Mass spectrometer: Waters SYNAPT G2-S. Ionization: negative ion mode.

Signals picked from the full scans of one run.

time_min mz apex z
19.42 484.876 7.6e2 -
19.42 514.896 6.3e2 -
19.42 367.907 6.1e2 -
19.42 428.962 5.7e2 -
19.47 378.919 1.4e3 -
19.47 362.942 1.0e3 -
19.47 254.916 8.3e2 -
19.47 352.918 5.9e2 -
19.47 186.930 5.6e2 -
19.52 242.944 2.9e3 -
19.52 226.966 2.0e3 -
19.52 310.932 1.5e3 -
19.52 173.031 1.4e3 -
19.52 160.976 8.1e2 -
19.52 1064.654 7.6e2 1
19.57 1063.652 1.0e3 1
19.57 130.984 9.0e2 -
19.57 187.083 6.4e2 -
